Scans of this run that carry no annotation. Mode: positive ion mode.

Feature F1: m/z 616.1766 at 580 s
peak(102.1276, 1.4)
peak(149.0259, 1.2)
peak(391.2876, 5.3)
peak(455.2196, 0.7)
peak(478.3889, 32.1)
peak(478.4156, 2.9)
peak(498.4627, 1.5)
peak(515.4048, 4.2)
peak(515.4299, 2.3)
peak(557.1627, 10.8)
peak(616.1752, 100.0)

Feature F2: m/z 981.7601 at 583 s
peak(291.2324, 7.3)
peak(292.2362, 3.7)
peak(571.4718, 2.4)
peak(595.4713, 2.1)
peak(599.5063, 2.2)
peak(601.5170, 7.1)
peak(603.5349, 2.6)
peak(615.5024, 2.5)
peak(617.5145, 9.4)
peak(619.5315, 4.0)
peak(655.4918, 3.7)
peak(656.4959, 8.6)
peak(790.6917, 4.0)
peak(881.7620, 3.6)
peak(899.7735, 7.9)
peak(916.7654, 48.4)
peak(964.7335, 100.0)
peak(981.7649, 29.9)

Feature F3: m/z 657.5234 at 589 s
peak(149.0938, 2.3)
peak(163.1134, 3.0)
peak(165.0896, 19.8)
peak(177.0901, 2.9)
peak(191.1038, 3.7)
peak(205.1229, 4.1)
peak(219.1354, 2.2)
peak(233.1515, 2.7)
peak(247.1623, 2.8)
peak(289.1768, 16.3)
peak(367.3393, 3.2)
peak(429.3720, 100.0)
peak(657.5228, 92.4)

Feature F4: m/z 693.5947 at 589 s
peak(59.0618, 14.3)
peak(205.1247, 2.4)
peak(289.1768, 15.1)
peak(401.3401, 2.1)
peak(429.3721, 44.1)
peak(456.3558, 5.5)
peak(579.5488, 4.4)
peak(657.5221, 100.0)
peak(657.5804, 4.4)
peak(657.6223, 4.4)
peak(676.5798, 7.1)
peak(693.5918, 71.8)

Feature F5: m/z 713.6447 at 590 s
peak(343.2238, 9.9)
peak(429.3737, 6.3)
peak(711.5665, 100.0)
peak(713.6373, 20.7)

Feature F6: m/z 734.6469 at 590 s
peak(184.0727, 6.1)
peak(369.3524, 5.1)
peak(429.3725, 6.0)
peak(711.5659, 17.6)
peak(713.5801, 100.0)
peak(734.6419, 50.1)

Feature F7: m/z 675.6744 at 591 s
peak(303.3103, 3.5)
peak(321.3152, 11.5)
peak(338.3414, 44.7)
peak(360.3513, 5.5)
peak(615.1805, 2.3)
peak(616.1790, 34.8)
peak(640.6290, 30.2)
peak(658.6505, 100.0)
peak(675.6740, 14.3)

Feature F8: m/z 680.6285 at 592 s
peak(303.3031, 3.2)
peak(321.3159, 3.1)
peak(338.3409, 38.4)
peak(360.3520, 5.9)
peak(369.3526, 10.9)
peak(551.3301, 4.7)
peak(557.1597, 4.0)
peak(607.3953, 3.4)
peak(616.1762, 25.9)
peak(640.6288, 25.9)
peak(658.6490, 59.1)
peak(663.4537, 19.9)
peak(675.4565, 1.8)
peak(675.4913, 4.2)
peak(675.6295, 8.4)
peak(675.6701, 4.8)
peak(676.2286, 2.0)
peak(680.6285, 100.0)

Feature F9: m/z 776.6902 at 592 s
peak(88.1136, 8.3)
peak(369.3523, 42.3)
peak(387.3601, 8.2)
peak(439.3795, 33.8)
peak(467.4071, 52.7)
peak(495.4377, 16.8)
peak(523.4738, 21.1)
peak(551.5042, 21.6)
peak(579.5364, 49.0)
peak(616.1761, 7.8)
peak(663.4594, 6.7)
peak(673.5936, 11.5)
peak(680.6321, 20.9)
peak(689.5850, 9.5)
peak(708.5374, 8.3)
peak(708.6306, 44.3)
peak(740.6813, 100.0)
peak(776.6962, 48.4)

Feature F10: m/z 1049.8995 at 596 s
peak(184.0727, 19.7)
peak(264.2694, 0.8)
peak(621.4877, 0.7)
peak(767.6491, 1.9)
peak(769.6567, 1.3)
peak(793.6590, 1.0)
peak(824.6813, 2.0)
peak(899.7131, 25.5)
peak(909.5714, 0.7)
peak(909.6605, 2.2)
peak(909.7664, 28.6)
peak(1031.9094, 10.1)
peak(1049.9014, 100.0)

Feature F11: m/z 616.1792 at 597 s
peak(102.1274, 3.6)
peak(149.0214, 11.0)
peak(173.0493, 3.7)
peak(177.0040, 2.5)
peak(177.0407, 1.9)
peak(195.0193, 11.3)
peak(195.0500, 3.9)
peak(195.0598, 3.9)
peak(205.0842, 1.3)
peak(219.0550, 21.8)
peak(237.0310, 1.4)
peak(237.1005, 1.4)
peak(279.0927, 25.6)
peak(279.1198, 2.4)
peak(498.1465, 4.2)
peak(557.1343, 1.1)
peak(557.1631, 15.3)
peak(616.1738, 100.0)

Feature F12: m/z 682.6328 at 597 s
peak(135.1151, 3.3)
peak(147.1145, 5.6)
peak(149.1308, 3.6)
peak(159.1163, 5.9)
peak(161.1304, 4.0)
peak(175.1485, 6.3)
peak(257.2273, 4.8)
peak(279.2343, 3.9)
peak(367.3369, 37.9)
peak(369.3505, 100.0)
peak(385.3449, 22.6)
peak(498.1512, 3.7)
peak(557.1578, 10.7)
peak(616.1780, 64.9)
peak(616.4599, 3.9)
peak(616.5326, 6.8)
peak(665.5934, 5.1)
peak(676.2252, 5.2)

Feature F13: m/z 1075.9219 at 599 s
peak(184.0719, 19.5)
peak(599.5034, 2.1)
peak(621.4841, 1.9)
peak(623.5023, 6.8)
peak(647.5001, 6.9)
peak(649.5099, 1.3)
peak(669.4781, 2.5)
peak(685.4767, 1.8)
peak(795.6628, 1.8)
peak(795.6865, 1.3)
peak(927.7540, 1.8)
peak(944.7698, 9.5)
peak(968.7710, 31.9)
peak(972.7633, 1.5)
peak(973.7214, 58.0)
peak(973.8068, 64.2)
peak(1057.9203, 1.8)
peak(1075.9146, 100.0)

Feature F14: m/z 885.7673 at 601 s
peak(59.0619, 9.7)
peak(569.4483, 0.5)
peak(573.4911, 0.5)
peak(579.4904, 0.7)
peak(587.4928, 0.8)
peak(599.4961, 0.8)
peak(758.5625, 1.6)
peak(784.5792, 0.5)
peak(849.6956, 23.4)
peak(859.5335, 0.8)
peak(859.6018, 1.2)
peak(859.7426, 13.8)
peak(860.1920, 0.8)
peak(882.8791, 0.8)
peak(885.7610, 100.0)

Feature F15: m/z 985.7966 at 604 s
peak(623.5023, 2.0)
peak(624.5065, 5.8)
peak(625.5103, 6.8)
peak(649.5194, 4.3)
peak(650.5235, 10.0)
peak(651.5239, 6.8)
peak(675.5304, 2.4)
peak(901.7354, 2.1)
peak(903.7265, 5.1)
peak(925.7278, 24.4)
peak(928.7395, 16.9)
peak(941.7269, 2.3)
peak(955.7667, 5.2)
peak(972.7927, 100.0)
peak(985.7906, 5.4)

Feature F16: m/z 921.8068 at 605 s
peak(337.2740, 8.5)
peak(573.4888, 25.5)
peak(574.4922, 45.3)
peak(575.5034, 9.7)
peak(576.5068, 17.3)
peak(599.5046, 55.2)
peak(600.5085, 100.0)
peak(601.5185, 6.4)
peak(602.5237, 12.3)
peak(621.4868, 13.4)
peak(622.4917, 11.6)
peak(623.5040, 22.9)
peak(624.5085, 49.4)
peak(626.5228, 12.8)
peak(649.5211, 6.4)
peak(650.5229, 17.7)
peak(901.7275, 98.3)
peak(904.7495, 57.7)

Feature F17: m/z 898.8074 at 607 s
peak(263.2361, 2.3)
peak(561.4897, 2.9)
peak(597.4875, 2.3)
peak(598.4915, 7.5)
peak(599.5026, 35.9)
peak(600.5079, 86.4)
peak(601.5112, 100.0)
peak(602.5230, 10.1)
peak(603.5259, 10.9)
peak(858.7584, 4.2)
peak(863.7393, 4.6)
peak(881.7527, 66.6)
peak(895.8918, 2.9)

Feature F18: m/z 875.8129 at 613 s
peak(263.2364, 3.2)
peak(265.2500, 2.5)
peak(573.4879, 49.6)
peak(574.4932, 14.8)
peak(575.5016, 100.0)
peak(576.5040, 40.1)
peak(577.5111, 37.0)
peak(578.5139, 29.4)
peak(599.5043, 19.9)
peak(600.5072, 3.8)
peak(601.5182, 64.6)
peak(602.5202, 22.0)
peak(603.5272, 30.0)
peak(604.5304, 24.8)
peak(855.7444, 6.3)
peak(858.7544, 18.4)
peak(872.7712, 3.1)
peak(872.9692, 2.1)

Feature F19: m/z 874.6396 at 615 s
peak(263.2369, 3.3)
peak(264.2403, 2.6)
peak(573.4886, 10.9)
peak(574.4919, 38.6)
peak(575.4990, 69.4)
peak(576.5067, 100.0)
peak(577.5096, 98.7)
peak(578.5224, 2.8)
peak(579.5260, 2.9)
peak(599.5044, 11.9)
peak(600.5080, 46.6)
peak(601.5126, 64.1)
peak(602.5235, 40.8)
peak(603.5266, 49.2)
peak(839.7405, 5.7)
peak(856.7465, 2.4)
peak(857.7515, 61.2)
peak(871.9692, 5.4)

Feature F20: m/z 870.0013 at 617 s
peak(184.0710, 57.5)
peak(313.2793, 100.0)
peak(575.5026, 33.9)
peak(597.5054, 69.1)
peak(782.5588, 39.5)
peak(782.5845, 79.0)

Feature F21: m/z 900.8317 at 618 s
peak(263.2371, 3.0)
peak(339.2880, 2.0)
peak(599.5037, 25.2)
peak(600.5084, 50.4)
peak(601.5137, 100.0)
peak(602.5228, 70.6)
peak(603.5259, 77.1)
peak(604.5403, 3.4)
peak(605.5413, 3.7)
peak(865.7585, 5.1)
peak(881.7601, 2.0)
peak(883.7681, 60.8)
peak(897.9009, 3.8)

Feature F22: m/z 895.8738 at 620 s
peak(184.0727, 3.3)
peak(535.4739, 12.0)
peak(537.4873, 27.9)
peak(547.4728, 4.0)
peak(549.4891, 11.4)
peak(551.5039, 8.4)
peak(561.4901, 32.6)
peak(563.5039, 17.6)
peak(575.5029, 31.8)
peak(577.5200, 9.0)
peak(589.5153, 2.8)
peak(592.8291, 3.0)
peak(593.8436, 2.1)
peak(599.5018, 3.3)
peak(623.5056, 4.7)
peak(808.5845, 4.3)
peak(834.5989, 21.6)
peak(834.7576, 100.0)

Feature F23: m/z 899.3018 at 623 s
peak(269.2267, 6.2)
peak(287.2372, 10.1)
peak(313.2740, 7.7)
peak(339.2897, 10.1)
peak(575.5043, 29.5)
peak(576.5078, 28.8)
peak(577.5197, 100.0)
peak(578.5231, 93.2)
peak(599.5049, 40.2)
peak(600.5082, 45.5)
peak(601.5201, 23.2)
peak(602.5231, 25.4)
peak(603.5354, 12.1)
peak(604.5393, 13.8)
peak(625.5201, 26.2)
peak(626.5237, 34.4)
peak(881.7610, 10.7)
peak(882.7644, 50.5)

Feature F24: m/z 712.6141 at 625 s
peak(135.1156, 2.2)
peak(147.1178, 4.9)
peak(161.1326, 2.9)
peak(187.1441, 2.2)
peak(193.1195, 2.3)
peak(203.1785, 2.2)
peak(233.2264, 2.4)
peak(257.2266, 4.5)
peak(287.2770, 4.1)
peak(367.3410, 21.4)
peak(369.3514, 100.0)
peak(712.6078, 32.3)

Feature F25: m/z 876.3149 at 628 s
peak(263.2377, 2.1)
peak(265.2530, 2.3)
peak(575.5054, 43.5)
peak(576.5082, 100.0)
peak(577.5137, 72.2)
peak(578.5234, 63.5)
peak(579.5266, 32.0)
peak(601.5211, 25.3)
peak(602.5246, 78.1)
peak(603.5294, 52.0)
peak(604.5404, 26.8)
peak(605.5436, 15.5)
peak(858.7651, 6.1)
peak(859.7692, 11.4)
peak(873.9745, 2.4)

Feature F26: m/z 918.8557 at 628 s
peak(601.5166, 18.5)
peak(603.5329, 11.7)
peak(612.8872, 7.7)
peak(613.8922, 100.0)
peak(614.8966, 84.2)
peak(615.9006, 6.1)
peak(918.8553, 4.5)

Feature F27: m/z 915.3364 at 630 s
peak(369.3528, 1.2)
peak(609.8677, 2.9)
peak(610.8746, 31.3)
peak(611.8820, 33.0)
peak(612.8875, 19.8)
peak(613.8936, 7.1)
peak(614.8968, 0.9)
peak(908.7690, 0.7)
peak(909.2997, 1.3)
peak(909.7770, 1.6)
peak(915.3361, 100.0)

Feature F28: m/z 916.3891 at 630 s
peak(610.8734, 16.9)
peak(611.8815, 100.0)
peak(612.8881, 84.6)
peak(613.8936, 30.7)
peak(614.8984, 2.9)

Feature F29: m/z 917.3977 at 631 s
peak(611.8807, 16.7)
peak(612.8862, 100.0)
peak(613.8932, 68.7)
peak(614.8980, 6.7)

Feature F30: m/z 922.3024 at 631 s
peak(611.8777, 7.8)
peak(612.8863, 100.0)
peak(613.8933, 67.1)
peak(614.8952, 6.3)
peak(917.3462, 22.1)
peak(922.3016, 26.2)

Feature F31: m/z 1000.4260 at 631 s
peak(102.1281, 7.1)
peak(653.5471, 5.0)
peak(922.2984, 2.8)
peak(970.8793, 57.2)
peak(983.8199, 2.5)
peak(984.7400, 3.6)
peak(984.8928, 100.0)
peak(985.4138, 15.4)
peak(1000.4371, 33.3)

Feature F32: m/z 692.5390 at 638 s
peak(147.1164, 2.4)
peak(161.1323, 2.6)
peak(369.3527, 42.7)
peak(370.3562, 100.0)
peak(371.3597, 52.0)

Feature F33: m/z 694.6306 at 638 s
peak(147.1160, 4.8)
peak(148.1201, 3.6)
peak(161.1314, 4.8)
peak(162.1357, 3.9)
peak(215.1787, 3.0)
peak(244.2131, 3.3)
peak(257.2274, 3.5)
peak(259.2393, 4.1)
peak(260.2462, 2.9)
peak(288.2765, 3.3)
peak(369.3521, 40.9)
peak(370.3554, 100.0)
peak(371.3586, 76.5)
peak(372.3642, 11.5)
peak(373.3662, 4.6)
peak(579.5354, 13.8)
peak(692.6287, 11.8)
peak(694.6335, 9.9)

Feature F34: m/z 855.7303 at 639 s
peak(301.2906, 2.6)
peak(381.3549, 3.3)
peak(383.3681, 100.0)
peak(551.5048, 2.8)
peak(573.4934, 2.2)
peak(599.5056, 6.3)
peak(695.5742, 24.0)
peak(718.6519, 6.9)
peak(718.6780, 3.9)
peak(728.6351, 25.3)

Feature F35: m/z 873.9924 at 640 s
peak(184.0734, 7.3)
peak(313.2741, 5.8)
peak(339.3052, 8.4)
peak(573.4949, 14.6)
peak(574.4883, 6.3)
peak(575.5046, 100.0)
peak(576.4958, 23.3)
peak(577.5220, 58.7)
peak(599.5114, 8.0)
peak(600.4962, 5.6)
peak(601.5179, 67.3)
peak(602.5131, 6.5)
peak(603.5286, 22.1)
peak(603.5601, 9.6)
peak(603.5797, 8.0)
peak(786.5946, 37.2)
peak(856.7609, 10.1)
peak(857.7625, 9.6)

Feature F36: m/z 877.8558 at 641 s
peak(265.2527, 3.0)
peak(575.5042, 3.3)
peak(576.5078, 6.5)
peak(577.5184, 77.4)
peak(578.5215, 100.0)
peak(579.5327, 3.3)
peak(580.5373, 4.5)
peak(603.5350, 49.9)
peak(604.5378, 88.3)
peak(606.5516, 2.3)
peak(860.7805, 6.9)
peak(874.9910, 3.2)

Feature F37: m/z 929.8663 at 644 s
peak(339.2892, 2.6)
peak(578.5223, 3.5)
peak(599.5043, 3.2)
peak(600.5069, 6.2)
peak(601.5194, 21.3)
peak(602.5231, 40.8)
peak(603.5354, 22.0)
peak(604.5388, 39.7)
peak(606.5538, 3.2)
peak(628.5378, 4.8)
peak(629.5515, 44.8)
peak(630.5550, 100.0)
peak(631.5672, 22.9)
peak(632.5707, 47.1)
peak(656.5688, 4.1)
peak(894.7997, 3.7)
peak(907.7723, 30.0)
peak(912.8113, 28.2)

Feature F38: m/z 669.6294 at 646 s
peak(147.1165, 2.5)
peak(161.1321, 2.5)
peak(162.1347, 2.8)
peak(369.3522, 27.0)
peak(370.3548, 82.7)
peak(371.3588, 100.0)
peak(372.3617, 41.0)
peak(649.5895, 11.2)
peak(669.6277, 51.9)

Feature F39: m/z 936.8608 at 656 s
peak(88.1130, 100.0)
peak(589.5557, 4.4)
peak(591.5717, 23.1)
peak(637.5579, 4.6)
peak(649.5214, 2.7)
peak(653.5472, 4.9)
peak(654.5524, 3.9)
peak(919.8112, 4.3)
peak(933.8171, 4.3)
peak(933.8925, 4.2)

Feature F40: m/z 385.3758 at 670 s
peak(119.0904, 7.3)
peak(133.1016, 13.5)
peak(135.1218, 7.8)
peak(148.1183, 14.3)
peak(149.0212, 34.0)
peak(149.1281, 8.2)
peak(163.1469, 8.6)
peak(177.0418, 34.5)
peak(178.1677, 6.7)
peak(195.0181, 25.7)
peak(195.0521, 21.0)
peak(219.0547, 51.0)
peak(219.1042, 7.4)
peak(245.2236, 5.2)
peak(261.2399, 5.4)
peak(279.0916, 67.5)
peak(279.2172, 8.4)
peak(385.3703, 100.0)

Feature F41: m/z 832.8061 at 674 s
peak(184.0724, 3.6)
peak(257.2484, 1.6)
peak(383.3344, 6.2)
peak(383.3681, 15.4)
peak(531.5132, 2.1)
peak(533.5304, 9.4)
peak(535.5463, 65.3)
peak(559.5461, 50.3)
peak(561.5586, 7.3)
peak(649.5174, 6.6)
peak(773.5143, 5.7)
peak(815.7925, 2.7)
peak(832.8132, 100.0)

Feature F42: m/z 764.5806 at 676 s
peak(102.1302, 2.5)
peak(327.2292, 9.5)
peak(369.3545, 6.9)
peak(397.3835, 3.0)
peak(579.5349, 27.3)
peak(580.5392, 26.9)
peak(617.2267, 3.1)
peak(694.5438, 2.7)
peak(695.4248, 2.9)
peak(695.5731, 100.0)
peak(764.5734, 10.7)

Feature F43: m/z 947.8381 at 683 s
peak(369.3539, 0.7)
peak(595.5898, 1.0)
peak(599.5059, 1.2)
peak(601.5189, 2.3)
peak(615.5672, 0.7)
peak(619.6034, 2.0)
peak(627.5432, 0.7)
peak(635.5894, 0.6)
peak(643.6016, 9.0)
peak(645.6169, 16.5)
peak(647.6253, 1.0)
peak(669.6118, 1.5)
peak(671.6269, 0.7)
peak(925.8558, 5.7)
peak(934.8833, 1.9)
peak(942.8831, 16.1)
peak(944.7933, 0.7)
peak(947.8417, 100.0)

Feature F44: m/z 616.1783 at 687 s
peak(102.1263, 2.8)
peak(175.1333, 2.5)
peak(251.0418, 3.3)
peak(363.1724, 12.1)
peak(367.1627, 1.3)
peak(419.2139, 2.3)
peak(419.2330, 6.0)
peak(429.1023, 3.7)
peak(475.3009, 11.9)
peak(475.3174, 2.4)
peak(478.3891, 25.4)
peak(492.1589, 2.3)
peak(492.2957, 2.0)
peak(492.3246, 1.5)
peak(492.4064, 46.9)
peak(557.1641, 25.9)
peak(599.4586, 2.2)
peak(616.1759, 100.0)

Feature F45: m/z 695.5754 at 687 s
peak(327.2306, 5.3)
peak(397.3788, 0.8)
peak(478.3872, 0.9)
peak(492.4153, 1.1)
peak(498.1461, 0.6)
peak(557.1652, 2.5)
peak(579.5393, 0.9)
peak(580.5392, 17.7)
peak(616.1790, 14.3)
peak(676.2281, 0.9)
peak(695.5743, 100.0)

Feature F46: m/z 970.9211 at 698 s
peak(601.5192, 5.0)
peak(629.5518, 2.1)
peak(643.6008, 5.2)
peak(671.6347, 20.2)
peak(673.6498, 31.3)
peak(949.8557, 100.0)
peak(950.8571, 2.5)
peak(953.8903, 10.9)
peak(970.9142, 45.9)

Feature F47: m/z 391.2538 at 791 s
peak(71.0866, 2.5)
peak(149.0235, 100.0)
peak(167.0337, 11.4)
peak(279.1597, 5.1)

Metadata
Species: Mus musculus
Treatment: maternal Western diet plus BPA
Material: plasma
Time: 10 months
Data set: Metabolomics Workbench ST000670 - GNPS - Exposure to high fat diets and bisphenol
